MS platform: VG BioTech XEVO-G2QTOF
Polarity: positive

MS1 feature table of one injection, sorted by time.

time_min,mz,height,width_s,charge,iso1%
4.42,814.295,3.3e2,3,1,41
4.42,515.322,2.3e2,3,-,-
4.42,452.252,1.7e2,5,-,-
4.43,550.222,2.2e2,8,-,-
4.43,887.427,2.1e2,3,1,47
4.43,576.273,1.8e2,2,-,-
4.43,205.073,1.5e2,6,-,-
4.43,145.047,1.3e2,1,-,-
4.43,473.288,3.3e2,3,-,-
4.43,203.180,3.3e2,3,-,-
4.43,128.950,2.6e2,30,-,-
4.43,483.233,1.9e2,7,-,-
4.46,209.155,7.6e2,4,-,-
4.46,111.020,6.4e2,4,-,-
4.46,307.136,6.1e2,4,-,-
4.46,1357.179,5.7e2,4,-,-
4.46,130.123,3.6e2,3,-,-
4.46,112.018,3.0e2,5,-,-
4.46,421.276,3.0e2,4,-,-
4.46,606.300,2.8e2,4,-,-
4.46,609.288,2.8e2,2,-,-
4.46,447.169,2.3e2,3,-,-
4.46,455.285,2.2e2,4,-,-
4.46,551.222,2.1e2,4,-,-
4.46,422.195,1.8e2,4,-,-
4.46,568.227,1.7e2,4,-,-
4.46,599.211,1.7e2,6,-,-
4.46,171.991,1.4e2,4,-,-
4.46,604.259,8.1e2,3,1,29
4.46,624.285,5.7e2,4,1,37
4.46,621.357,3.9e2,4,-,-
4.46,110.020,3.7e2,5,-,-
4.46,563.183,2.5e2,4,-,-
4.46,681.297,2.4e2,1,-,-
4.46,1019.643,1.5e2,2,-,-
4.46,405.271,1.4e2,3,-,-
4.47,439.277,3.2e2,1,-,-
4.47,290.118,3.2e2,4,-,-
4.47,621.366,2.6e2,4,-,-
4.47,158.003,4.7e2,5,-,-
4.47,1018.897,4.6e2,6,1,30
4.47,622.269,3.6e2,5,-,-
4.47,217.157,2.2e2,4,-,-
4.47,607.288,2.1e2,3,-,-
4.47,485.263,2.1e2,3,-,-
4.47,314.142,1.3e2,1,-,-
4.47,459.292,6.9e2,3,-,-
4.47,1018.143,5.5e2,4,-,-
4.47,457.290,3.8e2,6,-,-
4.47,679.384,2.8e2,1,-,-
4.47,531.204,2.4e2,3,-,-
4.47,437.266,1.6e2,3,-,-
4.47,659.304,1.6e2,3,-,-
4.47,372.210,1.4e2,3,-,-
4.48,583.220,5.9e2,2,1,59
4.48,712.283,3.5e2,3,-,-
4.48,441.296,2.9e2,7,-,-
4.48,133.100,2.8e2,2,-,-
4.48,583.242,2.6e2,3,-,-
4.48,481.314,2.4e2,2,-,-
4.48,499.319,2.1e2,2,-,-
4.48,1019.128,1.9e2,2,-,-
4.48,547.189,1.8e2,2,-,-
4.48,588.266,1.6e2,3,-,-
4.48,1357.849,4.3e2,2,-,-
4.48,1032.656,4.0e2,4,-,-
4.48,584.216,2.4e2,4,-,-
4.48,473.294,1.6e2,5,-,-
4.48,167.106,1.5e2,4,-,-
4.48,1032.889,1.5e2,2,-,-
4.48,181.122,1.4e2,2,-,-
4.49,201.164,6.4e2,13,-,-
4.49,175.149,6.0e2,4,-,-
4.49,421.269,3.0e2,5,-,-
4.49,621.338,2.9e2,3,-,-
4.49,149.046,2.8e2,3,-,-
4.49,197.117,2.5e2,3,-,-
4.49,604.248,2.4e2,4,-,-
4.49,416.269,2.3e2,2,-,-
4.49,485.255,2.3e2,4,-,-
4.49,689.355,1.9e2,2,-,-
4.49,1377.210,1.6e2,4,-,-
4.49,365.142,6.8e2,1,-,-
4.49,459.300,6.5e2,3,-,-
4.49,585.238,3.3e2,5,1,45
4.50,191.144,5.7e2,3,-,-
4.50,365.135,4.3e2,6,-,-
4.50,209.156,1.9e2,4,-,-
4.50,109.100,1.7e2,14,-,-
4.50,539.269,1.7e2,3,-,-
4.51,381.136,6.5e2,4,-,-
4.51,1032.912,3.1e2,2,-,-
4.51,487.260,3.1e2,3,-,-
4.51,1032.150,3.0e2,3,-,-
4.51,737.327,2.8e2,5,-,-
4.51,371.209,2.5e2,4,-,-
4.51,169.977,2.5e2,9,-,-
4.51,273.074,2.0e2,3,-,-
4.51,158.961,7.7e2,23,-,-
4.51,595.316,4.8e2,4,-,-
4.51,416.264,1.8e2,4,-,-
4.52,365.149,1.9e2,4,-,-
4.52,163.037,1.6e2,7,-,-
4.53,739.350,8.4e2,4,-,-
4.53,810.347,6.6e2,4,-,-
4.53,193.159,5.7e2,5,-,-
4.53,591.285,3.6e2,5,-,-
4.53,595.306,3.4e2,4,-,-
4.53,713.284,3.0e2,6,-,-
4.53,453.248,2.8e2,7,-,-
4.53,1032.412,2.7e2,4,-,-
4.53,237.181,2.0e2,8,-,-
4.53,1033.172,1.6e2,3,-,-
4.54,610.300,4.1e2,5,-,-
4.54,217.159,2.6e2,9,-,-
4.54,595.164,2.1e2,9,-,-
4.54,119.088,1.4e2,4,-,-
4.55,130.966,2.9e2,28,-,-
4.55,135.118,2.7e2,7,-,-
4.55,567.249,2.2e2,7,-,-
4.55,755.347,2.1e2,7,-,-
4.55,181.124,2.0e2,6,-,-
4.56,592.204,6.6e2,3,-,-
4.56,469.244,3.8e2,5,-,-
4.56,147.117,3.2e2,5,-,-
4.56,457.279,3.0e2,4,-,-
4.56,811.355,2.0e2,12,-,-
4.56,1109.523,1.9e2,7,-,-
4.58,623.377,7.9e2,5,-,-
4.58,426.307,5.6e2,6,-,-
4.58,158.001,3.1e2,9,-,-
4.58,467.231,2.6e2,11,-,-
4.58,738.336,2.3e2,7,-,-
4.62,145.048,2.6e2,10,-,-
4.62,640.289,2.1e2,8,-,-
4.62,585.251,1.5e2,7,-,-
4.62,811.334,1.5e2,8,-,-
4.62,612.300,1.3e2,8,-,-
4.63,295.111,2.3e2,4,-,-
4.63,415.227,1.8e2,5,-,-
4.64,593.284,5.8e2,5,-,-
4.64,515.318,2.7e2,4,-,-
4.64,485.218,2.6e2,7,-,-
4.64,794.356,1.9e2,7,-,-
4.64,125.058,1.8e2,9,-,-
4.66,347.055,8.2e2,5,-,-
4.66,947.474,7.8e2,6,-,-
4.66,83.085,6.2e2,5,-,-
4.66,605.365,6.2e2,8,-,-
4.66,397.133,4.2e2,4,-,-
4.66,195.137,2.3e2,13,-,-
4.66,393.309,2.2e2,8,-,-
4.66,504.356,1.4e2,3,-,-
4.67,459.300,8.3e2,7,1,15
4.67,576.295,7.6e2,3,-,-
4.67,1004.134,6.2e2,5,2,118
4.67,547.303,5.9e2,5,-,-
4.67,1338.522,5.6e2,6,3,169
4.67,325.110,5.4e2,3,-,-
4.67,605.372,5.3e2,25,-,-
4.67,565.212,5.2e2,14,1,47
4.67,101.095,4.9e2,5,-,-
4.67,175.148,4.9e2,4,-,-
4.67,219.171,3.7e2,15,-,-
4.67,587.360,3.1e2,8,-,-
4.67,312.237,2.7e2,6,-,-
4.67,159.117,1.6e2,3,-,-
4.68,1004.388,7.3e2,5,2,66
4.68,423.289,5.5e2,5,-,-
4.68,451.245,4.3e2,11,-,-
4.68,267.172,3.8e2,8,-,-
4.68,1337.842,3.0e2,5,-,-
4.70,365.140,8.0e2,6,-,-
4.70,143.070,5.2e2,5,-,-
4.70,435.261,4.5e2,7,-,-
4.70,769.323,4.4e2,5,-,-
4.71,469.255,6.1e2,15,-,-
4.71,719.317,5.6e2,6,1,30
4.71,221.188,5.5e2,9,-,-
4.71,435.251,4.9e2,9,-,-
4.71,451.225,4.9e2,6,-,-
4.71,236.147,2.2e2,9,-,-
4.71,535.233,1.8e2,15,-,-
4.71,483.238,1.6e2,12,-,-
4.71,459.217,1.6e2,7,-,-
4.74,209.153,5.8e2,12,-,-
4.74,147.117,2.9e2,12,-,-
4.74,192.149,1.5e2,10,-,-
4.76,766.370,7.7e2,3,-,-
4.76,421.186,6.4e2,6,-,-
4.76,133.103,6.1e2,9,-,-
4.76,440.283,4.9e2,7,-,-
4.76,502.260,4.7e2,8,-,-
4.76,800.410,4.6e2,3,-,-
4.76,135.080,4.1e2,11,-,-
4.76,422.276,3.8e2,5,-,-
4.76,253.198,2.5e2,5,-,-
4.76,231.051,2.1e2,15,-,-
4.76,233.152,2.1e2,9,-,-
4.76,571.236,1.8e2,11,-,-
4.76,443.280,1.8e2,12,-,-
4.78,187.060,7.2e2,3,-,-
4.78,607.369,6.8e2,11,-,-
4.78,151.075,5.8e2,3,-,-
4.78,127.038,5.8e2,11,-,-
4.78,555.373,4.4e2,9,-,-
4.78,123.080,4.2e2,10,-,-
4.78,459.313,3.9e2,8,-,-
4.78,393.315,3.3e2,5,-,-
4.78,429.335,2.8e2,13,-,-
4.78,141.092,2.6e2,3,-,-
4.78,269.187,1.9e2,10,-,-
4.80,411.324,8.3e2,6,-,-
4.80,271.205,7.7e2,7,-,-
4.80,805.319,6.7e2,8,1,28
4.80,570.246,6.4e2,9,-,-
4.80,591.276,4.8e2,10,-,-
4.80,123.118,4.6e2,12,-,-
4.80,572.270,4.5e2,3,-,-
4.80,539.362,3.9e2,10,-,-
4.80,109.027,3.0e2,7,-,-
4.80,265.159,2.9e2,13,-,-
4.80,145.051,2.6e2,10,-,-
4.80,285.187,2.3e2,8,-,-
4.82,123.115,4.8e2,10,-,-
4.82,590.296,4.1e2,16,-,-
4.82,559.381,1.4e2,9,-,-
4.86,111.019,6.2e2,16,-,-
4.86,603.351,5.1e2,11,-,-
4.86,433.239,4.1e2,8,-,-
4.86,452.240,2.7e2,7,-,-
4.86,145.100,2.1e2,7,-,-
4.86,159.114,2.0e2,8,-,-
4.86,571.260,1.5e2,9,-,-
4.86,169.974,1.4e2,16,-,-
4.88,583.222,8.1e2,7,-,-
4.88,135.116,7.4e2,6,-,-
4.88,119.084,4.8e2,3,-,-
4.88,253.179,3.2e2,14,-,-
4.88,516.323,2.1e2,8,-,-
4.88,121.100,1.7e2,9,-,-
4.90,588.262,8.4e2,8,-,-
4.90,443.322,5.8e2,13,-,-
4.90,175.146,5.4e2,8,-,-
4.90,470.263,2.3e2,9,-,-
4.90,505.274,2.1e2,16,-,-
4.91,868.369,5.4e2,4,-,-
4.91,793.347,2.6e2,3,-,-
4.91,488.266,2.2e2,10,-,-
4.91,444.315,1.7e2,4,-,-
4.93,585.238,8.1e2,5,1,26
4.93,219.175,6.7e2,36,-,-
4.93,158.962,5.8e2,29,-,-
4.93,487.262,4.1e2,8,-,-
4.93,309.222,3.8e2,17,-,-
4.93,457.289,3.1e2,4,-,-
4.93,550.217,3.0e2,5,-,-
4.93,792.324,2.6e2,6,-,-
4.93,721.314,2.2e2,6,-,-
4.93,378.657,1.6e2,9,-,-
4.94,201.164,6.6e2,30,-,-
4.94,721.341,6.3e2,7,-,-
4.94,437.261,4.2e2,4,-,-
4.94,145.048,3.1e2,13,-,-
4.94,990.495,2.4e2,3,-,-
4.94,237.185,2.1e2,31,-,-
4.94,299.238,1.8e2,15,-,-
4.94,225.148,1.6e2,10,-,-
4.94,431.222,1.4e2,13,-,-
4.95,311.240,6.5e2,8,-,-
4.95,391.126,5.4e2,6,-,-
4.95,329.240,4.7e2,12,-,-
4.95,735.320,4.5e2,10,1,44
4.95,329.255,4.5e2,16,-,-
4.95,409.132,4.1e2,3,-,-
4.95,468.241,3.1e2,6,-,-
4.95,566.211,2.5e2,6,-,-
4.95,169.049,2.4e2,7,-,-
4.95,237.181,2.3e2,12,-,-
4.95,425.268,2.1e2,8,-,-
4.95,485.234,2.0e2,11,-,-
4.95,293.226,1.4e2,11,-,-
4.95,619.336,1.4e2,6,-,-
4.96,359.188,5.6e2,11,-,-
4.96,583.213,4.6e2,5,-,-
4.96,109.028,3.2e2,9,-,-
4.96,367.121,2.8e2,6,-,-
4.96,409.297,1.8e2,5,-,-
4.96,85.029,1.6e2,7,-,-
5.00,342.211,7.7e2,6,-,-
5.00,125.096,4.6e2,11,-,-
5.00,419.261,2.3e2,10,-,-
5.03,457.218,7.6e2,8,-,-
5.03,517.314,5.6e2,8,-,-
5.03,643.382,3.7e2,12,-,-
5.03,569.254,3.6e2,27,-,-
5.03,784.401,3.6e2,5,-,-
5.03,186.955,1.8e2,15,-,-
5.03,437.248,1.8e2,12,-,-
5.03,290.089,1.8e2,12,-,-
5.05,583.220,8.1e2,4,1,46
5.05,377.324,5.4e2,11,-,-
5.05,665.411,5.2e2,8,-,-
5.05,231.048,4.4e2,9,-,-
5.05,295.239,4.2e2,6,-,-
5.05,437.263,3.5e2,5,-,-
5.05,249.062,2.2e2,10,-,-
5.06,381.136,4.2e2,10,-,-
5.06,435.258,2.8e2,8,-,-
5.06,121.101,1.5e2,24,-,-
5.08,737.331,8.3e2,10,-,-
5.08,112.017,3.5e2,19,-,-
5.08,601.233,3.2e2,11,-,-
5.08,407.260,2.9e2,11,-,-
5.08,471.256,2.0e2,13,-,-
5.08,553.246,1.9e2,11,-,-
5.09,574.283,2.5e2,11,-,-
5.09,470.255,1.7e2,6,-,-
5.13,689.348,1.4e2,8,-,-
5.14,765.374,5.5e2,10,-,-
5.14,253.196,4.7e2,7,-,-
5.14,256.214,4.5e2,12,-,-
5.14,603.361,4.1e2,2,-,-
5.14,219.171,2.9e2,21,-,-
5.14,576.295,2.5e2,20,-,-
5.14,565.229,1.9e2,8,-,-
5.14,499.302,1.5e2,5,-,-
5.15,453.256,6.2e2,6,-,-
5.15,187.097,5.4e2,3,-,-
5.15,273.222,5.1e2,7,-,-
5.15,821.338,4.7e2,6,-,-
5.15,519.335,3.8e2,3,-,-
5.15,269.186,3.3e2,4,-,-
5.15,422.281,3.2e2,11,-,-
5.15,1069.843,3.0e2,5,-,-
5.15,783.407,1.6e2,5,-,-
5.15,577.311,1.5e2,4,-,-
5.16,783.378,4.4e2,4,-,-
5.16,483.234,4.1e2,5,-,-
5.16,800.392,3.7e2,4,-,-
5.16,561.397,2.4e2,9,-,-
5.16,548.314,2.3e2,9,-,-
5.16,604.355,1.5e2,3,-,-
5.18,1069.815,4.8e2,4,-,-
5.18,149.132,3.1e2,8,-,-
5.18,145.049,1.8e2,15,-,-
5.18,1070.070,1.7e2,5,-,-
5.18,90.506,1.6e2,8,-,-
5.18,606.264,1.4e2,5,-,-
5.20,586.240,6.5e2,10,-,-
5.20,405.258,3.5e2,12,-,-
5.22,548.320,3.1e2,26,-,-
5.22,531.213,2.1e2,13,-,-
5.22,130.007,1.7e2,8,-,-
5.26,265.159,8.0e2,7,-,-
5.26,1104.604,7.8e2,5,-,-
5.26,1104.348,7.4e2,9,2,119
5.26,135.117,7.0e2,9,-,-
5.26,531.204,5.3e2,14,-,-
5.26,549.232,3.4e2,11,-,-
5.29,452.252,7.2e2,16,-,-
5.29,568.234,6.5e2,13,-,-
5.29,201.162,6.5e2,14,-,-
5.29,470.260,5.9e2,11,-,-
5.29,301.189,3.8e2,12,-,-
5.29,1107.524,2.4e2,15,-,-
5.31,1051.467,8.1e2,9,-,-
5.31,453.260,7.6e2,10,-,-
5.31,415.140,3.5e2,7,-,-
5.31,435.258,3.2e2,17,-,-
5.31,407.298,2.2e2,17,-,-
5.34,1006.518,7.6e2,12,-,-
5.34,421.260,6.8e2,13,-,-
5.34,403.252,3.7e2,12,-,-
5.34,1188.495,2.0e2,9,-,-
5.34,1151.461,1.8e2,12,-,-
5.34,141.090,1.4e2,21,-,-
5.38,487.273,5.6e2,16,-,-
5.38,551.220,4.8e2,9,-,-
5.38,1147.445,4.8e2,15,-,-
5.38,1148.413,4.4e2,9,-,-
5.38,628.276,4.2e2,13,-,-
5.38,1130.421,4.0e2,12,-,-
5.38,1194.449,3.1e2,17,-,-
5.38,988.511,3.0e2,15,-,-
5.38,147.117,2.1e2,13,-,-
5.38,1475.579,2.0e2,15,-,-
5.38,1107.482,1.8e2,15,-,-
5.40,1041.539,8.2e2,13,-,-
5.40,1023.516,6.1e2,13,-,-
5.40,1161.986,6.0e2,13,2,99
5.40,1463.088,3.2e2,13,-,-
5.40,1169.476,2.4e2,12,-,-
5.40,1143.465,2.1e2,12,-,-
5.40,263.145,2.1e2,13,-,-
5.40,1484.554,1.6e2,17,-,-
5.43,1023.535,7.6e2,10,-,-
5.43,1493.067,6.8e2,13,2,103
5.43,737.321,6.7e2,14,-,-
5.43,255.208,6.5e2,15,-,-
